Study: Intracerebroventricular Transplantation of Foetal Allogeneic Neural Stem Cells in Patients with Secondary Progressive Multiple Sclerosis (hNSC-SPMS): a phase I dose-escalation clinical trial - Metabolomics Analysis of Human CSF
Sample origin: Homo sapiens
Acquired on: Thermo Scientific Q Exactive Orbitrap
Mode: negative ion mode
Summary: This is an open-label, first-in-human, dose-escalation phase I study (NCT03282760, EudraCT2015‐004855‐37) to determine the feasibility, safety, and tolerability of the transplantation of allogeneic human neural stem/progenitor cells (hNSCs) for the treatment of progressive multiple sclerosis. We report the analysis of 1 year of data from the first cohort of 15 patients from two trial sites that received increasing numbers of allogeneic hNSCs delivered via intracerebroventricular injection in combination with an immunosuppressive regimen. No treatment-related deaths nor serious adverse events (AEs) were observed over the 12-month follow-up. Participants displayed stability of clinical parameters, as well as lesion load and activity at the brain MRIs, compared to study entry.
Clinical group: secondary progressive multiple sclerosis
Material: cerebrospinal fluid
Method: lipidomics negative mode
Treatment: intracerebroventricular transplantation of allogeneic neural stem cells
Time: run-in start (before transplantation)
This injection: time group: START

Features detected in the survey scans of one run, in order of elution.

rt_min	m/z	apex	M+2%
0.06	200.8584	7.2e3	-
0.06	253.1197	9.2e3	-
0.06	148.0870	7.9e3	-
0.06	198.0879	7.4e3	-
0.08	260.1155	9.8e3	-
0.08	192.1024	9.5e3	-
0.08	333.1936	7.8e3	-
0.08	282.1363	7.1e3	-
0.08	303.1467	1.1e4	-
0.08	231.1138	1.0e4	-
0.08	262.1312	9.2e3	-
0.08	203.0822	7.5e3	-
0.09	213.0779	9.5e3	-
0.09	316.1781	8.5e3	-
0.09	271.1204	7.9e3	-
0.10	271.1667	9.0e3	-
0.10	268.1206	8.0e3	-
0.11	232.1553	8.7e3	-
0.12	244.1556	8.9e3	-
0.12	280.1306	6.3e3	-
0.12	174.9333	7.5e3	-
0.12	249.1439	7.3e3	-
0.13	210.1326	7.9e3	-
0.14	149.0598	7.3e3	-
0.14	207.0772	9.3e3	-
0.14	183.1020	6.6e3	-
0.22	378.8940	1.0e5	-
0.22	376.8970	6.6e4	-
0.24	370.9452	1.1e5	-
0.24	295.0051	1.0e5	-
0.24	204.9412	7.2e4	-
0.26	636.7202	1.1e5	-
0.26	608.5985	1.1e5	-
0.26	654.6907	1.1e5	-
0.26	573.1097	1.0e5	-
0.26	412.7574	1.0e5	-
0.26	194.9851	1.0e5	-
0.26	286.7724	1.0e5	-
0.26	632.6420	9.5e4	-
0.26	472.7128	9.4e4	-
